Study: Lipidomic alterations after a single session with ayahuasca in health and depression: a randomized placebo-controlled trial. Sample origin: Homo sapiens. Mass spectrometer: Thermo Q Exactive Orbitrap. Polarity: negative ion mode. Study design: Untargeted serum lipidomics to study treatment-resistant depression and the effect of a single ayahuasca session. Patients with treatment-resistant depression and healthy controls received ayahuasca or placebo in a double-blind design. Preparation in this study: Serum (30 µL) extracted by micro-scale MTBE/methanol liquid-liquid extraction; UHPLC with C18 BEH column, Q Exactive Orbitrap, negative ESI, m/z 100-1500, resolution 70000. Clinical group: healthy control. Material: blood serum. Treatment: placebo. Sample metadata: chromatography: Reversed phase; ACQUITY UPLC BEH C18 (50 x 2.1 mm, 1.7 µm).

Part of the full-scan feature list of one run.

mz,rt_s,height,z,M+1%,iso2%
197.0819,819,1.2e5,-,-,-
116.9285,819,1.1e5,-,-,-
168.9992,819,1.1e5,-,-,-
213.0155,820,1.1e5,-,-,-
779.9933,820,1.1e5,-,-,-
136.8629,821,3.2e5,-,-,-
125.9001,821,3.0e5,-,-,-
217.0754,821,2.0e5,-,-,-
539.3461,821,1.7e5,-,-,-
433.2076,821,1.6e5,-,-,-
362.0153,821,1.5e5,-,-,-
467.2871,821,1.1e5,-,-,-
317.0182,821,9.8e4,-,-,-
199.0528,821,9.2e4,-,-,-
202.9968,821,2.7e5,-,-,-
536.2708,821,2.3e5,-,-,-
494.2251,821,1.5e5,-,-,-
236.9714,822,1.3e5,-,-,-
785.0070,822,1.0e5,-,-,-
141.0252,822,9.7e4,-,-,-
361.2232,823,1.3e5,-,-,-
325.2382,823,1.1e5,-,-,-
225.1495,823,1.0e5,-,-,-
167.0713,823,8.7e4,-,-,-
271.1914,824,8.4e4,-,-,-
299.1862,824,7.5e4,-,-,-
174.0018,824,3.3e5,-,-,-
247.0135,824,2.7e5,-,-,-
141.0123,824,2.2e5,-,-,-
516.9223,825,2.2e5,-,-,-
171.0273,825,1.6e5,-,-,-
291.0073,825,1.0e5,-,-,-
336.9397,825,9.1e4,-,-,-
213.0154,825,9.0e4,-,-,-
358.9343,826,4.2e5,-,-,-
352.9171,826,3.5e5,-,-,-
434.9197,826,3.4e5,-,-,-
178.9506,826,2.2e5,-,-,-
440.9374,826,1.8e5,-,-,-
198.1135,826,1.1e5,-,-,-
214.9877,826,9.0e4,-,-,-
117.0193,826,2.9e5,-,-,-
178.9631,826,2.6e5,-,-,-
336.8592,826,1.1e5,-,-,-
167.8774,826,1.0e5,-,-,-
197.0201,826,7.2e4,-,-,-
260.9537,827,1.0e5,-,-,-
148.9701,828,2.3e5,-,-,-
147.9629,828,1.5e5,-,-,-
214.8328,828,8.2e4,-,-,-
819.5925,829,1.0e5,-,-,-
412.8954,829,7.6e4,-,-,-
255.1601,829,8.4e4,-,-,-
212.1291,829,7.8e4,-,-,-
339.3269,829,7.5e4,-,-,-
364.9282,829,7.2e4,-,-,-
211.0975,830,8.2e4,-,-,-
257.2123,830,7.4e4,-,-,-
137.0355,830,7.3e4,-,-,-
842.5906,830,7.2e4,-,-,-
298.1564,830,7.0e4,-,-,-
240.0589,832,8.6e4,-,-,-
411.3477,832,8.3e4,-,-,-
185.0277,832,7.0e4,-,-,-
271.1915,833,7.2e4,-,-,-
459.0101,834,8.4e4,-,-,-
137.0607,834,7.1e4,-,-,-
227.0295,835,8.8e4,-,-,-
